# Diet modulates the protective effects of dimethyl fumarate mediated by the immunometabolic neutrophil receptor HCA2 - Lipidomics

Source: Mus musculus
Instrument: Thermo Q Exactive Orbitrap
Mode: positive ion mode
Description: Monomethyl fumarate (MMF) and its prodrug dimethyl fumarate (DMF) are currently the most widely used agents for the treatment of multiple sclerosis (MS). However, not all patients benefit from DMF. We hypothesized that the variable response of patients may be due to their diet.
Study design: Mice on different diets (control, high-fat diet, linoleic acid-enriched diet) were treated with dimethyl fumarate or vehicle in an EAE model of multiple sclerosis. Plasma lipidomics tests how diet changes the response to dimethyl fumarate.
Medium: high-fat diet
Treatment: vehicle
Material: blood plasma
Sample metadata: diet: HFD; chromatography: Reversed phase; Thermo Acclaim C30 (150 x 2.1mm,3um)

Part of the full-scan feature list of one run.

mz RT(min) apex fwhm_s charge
874.266 14.36 4.7e5 12 1
873.267 14.36 4.6e5 12 -
806.568 14.40 1.5e6 15 1
828.692 14.40 8.4e5 14 1
666.639 14.40 7.9e5 14 1
803.666 14.40 4.8e5 15 1
778.656 14.40 3.2e5 12 1
936.703 14.40 2.9e5 11 1
1181.825 14.40 2.7e5 8 1
796.669 14.40 2.2e5 8 -
1177.780 14.40 2.0e5 17 1
338.342 14.40 2.0e5 96 -
822.636 14.43 7.2e6 18 1
641.586 14.43 2.6e6 21 1
576.534 14.43 1.6e6 21 1
663.453 14.43 1.3e6 18 1
548.539 14.43 1.2e6 11 -
900.683 14.43 8.1e5 22 1
832.621 14.43 7.0e5 13 -
548.447 14.43 6.5e5 13 -
756.554 14.43 4.6e5 15 -
607.390 14.43 3.1e5 16 -
793.653 14.43 2.4e5 8 -
569.432 14.47 9.6e6 16 1
782.605 14.47 9.1e6 13 1
531.477 14.47 9.0e6 13 1
1078.973 14.47 8.4e6 11 1
1083.928 14.47 5.7e6 13 1
826.571 14.47 1.2e6 23 1
535.472 14.47 9.3e5 13 1
492.441 14.47 7.9e5 11 1
1099.901 14.47 6.4e5 13 1
852.643 14.47 6.1e5 11 -
844.618 14.47 6.1e5 21 1
479.409 14.47 6.0e5 13 1
549.471 14.47 5.4e5 11 -
685.551 14.47 5.4e5 123 1
894.556 14.47 4.8e5 13 1
771.606 14.47 4.0e5 27 -
401.341 14.47 2.9e5 11 -
690.508 14.47 2.8e5 85 1
912.605 14.47 2.6e5 18 -
744.591 14.47 2.6e5 16 1
589.531 14.47 2.5e5 13 -
704.558 14.47 2.4e5 17 -
962.543 14.47 2.3e5 22 1
590.526 14.47 2.1e5 11 -
1030.531 14.47 2.1e5 11 -
712.489 14.47 2.0e5 80 -
748.621 14.52 7.1e6 29 1
591.494 14.52 1.6e6 12 1
889.640 14.52 1.1e6 17 1
957.627 14.52 4.7e5 18 1
756.590 14.52 3.9e5 12 1
1093.600 14.52 1.9e5 22 -
986.721 14.58 6.9e6 13 1
577.518 14.58 4.8e6 15 1
821.650 14.58 3.8e6 23 -
612.556 14.58 2.7e6 15 1
730.575 14.58 1.4e6 15 1
1147.982 14.58 1.2e6 10 1
640.624 14.58 1.0e6 13 1
1008.702 14.58 6.8e5 13 -
1506.901 14.58 5.7e5 10 -
627.534 14.58 5.4e5 20 -
793.635 14.58 4.9e5 10 -
752.640 14.58 4.9e5 15 -
770.650 14.58 4.2e5 13 -
693.542 14.58 4.0e5 15 -
752.558 14.58 3.6e5 15 1
1025.615 14.58 3.5e5 13 1
313.273 14.58 3.4e5 13 -
864.606 14.58 2.9e5 22 -
774.540 14.58 2.5e5 13 -
685.499 14.58 2.4e5 13 -
1031.689 14.58 1.9e5 13 -
806.606 14.64 8.8e6 15 1
667.527 14.64 5.3e6 15 1
662.572 14.64 1.6e6 13 1
828.588 14.64 1.5e6 15 1
665.587 14.64 1.1e6 15 1
850.574 14.64 8.0e5 12 1
972.734 14.64 6.1e5 12 1
633.485 14.64 4.3e5 13 -
854.661 14.64 3.9e5 22 1
838.592 14.64 2.9e5 20 1
816.608 14.64 2.6e5 12 -
603.535 14.69 5.2e6 14 1
638.572 14.69 4.1e6 14 1
719.559 14.69 1.1e6 12 -
339.289 14.69 8.1e5 15 -
994.720 14.69 3.2e5 25 1
714.603 14.69 3.1e5 12 -
872.650 14.77 2.2e6 18 1
796.619 14.77 1.9e6 24 1
802.572 14.77 1.8e6 12 1
794.642 14.77 9.6e5 37 -
770.603 14.77 9.2e5 29 -
914.617 14.77 8.3e5 18 -
824.553 14.77 7.4e5 12 -
846.632 14.82 6.7e6 18 1
971.640 14.82 2.9e6 21 1
1456.201 14.82 2.8e6 9 1
1593.263 14.82 2.3e6 11 1
1615.246 14.82 1.3e6 11 1
1309.990 14.82 1.3e6 13 2
1247.989 14.82 1.2e6 9 2
1039.627 14.82 1.2e6 9 1
920.643 14.82 9.8e5 21 1
1634.319 14.82 7.8e5 9 -
1285.498 14.82 7.7e5 9 -
893.622 14.82 7.2e5 21 -
1107.616 14.82 7.1e5 26 -
869.659 14.82 6.7e5 13 2
1637.225 14.82 6.5e5 9 1
892.678 14.82 6.2e5 21 1
1785.318 14.82 6.2e5 16 -
1685.324 14.82 5.8e5 16 -
904.153 14.82 5.0e5 16 -
820.618 14.82 4.3e5 21 -
985.658 14.82 4.0e5 32 -
961.609 14.82 3.6e5 18 -
850.631 14.82 2.8e5 15 -
718.609 14.82 2.5e5 18 -
1242.003 14.84 8.5e6 13 2
813.764 14.84 6.1e6 13 1
1648.842 14.84 4.5e6 6 1
1716.329 14.84 4.0e6 13 1
1275.997 14.84 4.0e6 9 2
813.746 14.84 3.4e6 18 -
851.636 14.84 3.0e6 18 1
798.637 14.84 2.7e6 18 1
1659.308 14.84 2.7e6 13 1
836.165 14.84 2.5e6 16 1
1637.329 14.84 2.4e6 9 1
813.786 14.84 2.2e6 13 -
776.589 14.84 2.0e6 16 1
1683.339 14.84 1.9e6 9 -
898.665 14.84 1.7e6 22 -
1231.514 14.84 1.6e6 9 2
1643.282 14.84 1.5e6 9 1
1683.837 14.84 1.4e6 9 -
828.643 14.84 1.3e6 21 1
1635.323 14.84 1.3e6 18 1
1344.486 14.84 1.2e6 9 -
917.668 14.84 9.6e5 9 -
1281.979 14.84 9.0e5 13 2
1663.334 14.84 8.3e5 13 -
1344.987 14.84 8.2e5 13 -
1711.338 14.84 6.1e5 10 1
897.634 14.84 5.3e5 13 -
916.678 14.84 4.8e5 18 -
1618.253 14.84 4.4e5 9 1
517.460 14.84 4.1e5 13 -
962.718 14.88 2.1e6 13 1
795.673 14.88 1.7e6 13 1
2297.590 14.88 1.6e6 10 1
1577.620 14.88 1.4e6 13 2
1995.952 14.88 1.3e6 10 1
1182.274 14.88 1.2e6 13 2
1995.445 14.88 1.1e6 10 1
1776.402 14.88 1.1e6 10 -
913.608 14.88 7.9e5 15 -
1984.960 14.88 7.8e5 10 -
1271.487 14.88 7.2e5 16 2
2319.575 14.88 6.6e5 9 1
832.617 14.88 5.5e5 13 -
841.144 14.88 4.0e5 13 -
912.607 14.88 2.6e5 15 -
1588.611 14.92 1.3e6 10 2
744.625 14.92 1.3e6 22 1
1466.906 14.92 1.2e6 12 1
872.731 14.92 8.8e5 16 1
591.570 14.92 8.5e5 14 -
1171.784 14.92 8.3e5 13 -
1631.325 14.92 6.8e5 9 -
1216.770 14.92 6.8e5 12 -
775.935 14.92 6.8e5 14 2
1914.241 14.92 6.5e5 12 -
1528.877 14.92 6.4e5 18 1
1172.286 14.92 5.2e5 13 -
808.621 14.98 2.2e6 18 -
732.589 14.98 1.7e6 18 1
899.670 14.98 9.2e5 24 -
1483.222 14.98 8.4e5 12 -
667.602 14.98 7.7e5 13 -
970.724 14.98 6.3e5 16 1
838.628 15.03 3.8e6 24 1
994.724 15.03 1.6e6 11 1
669.541 15.03 1.2e6 9 -
1625.287 15.03 1.1e6 19 1
1230.001 15.03 9.8e5 9 -
890.661 15.03 6.7e5 19 -
1281.839 15.03 5.8e5 20 -
1603.309 15.03 4.4e5 15 1
812.613 15.08 7.2e6 21 1
1622.328 15.08 5.4e6 15 1
842.662 15.08 2.4e6 26 1
643.527 15.08 2.4e6 15 1
1600.351 15.08 1.6e6 15 1
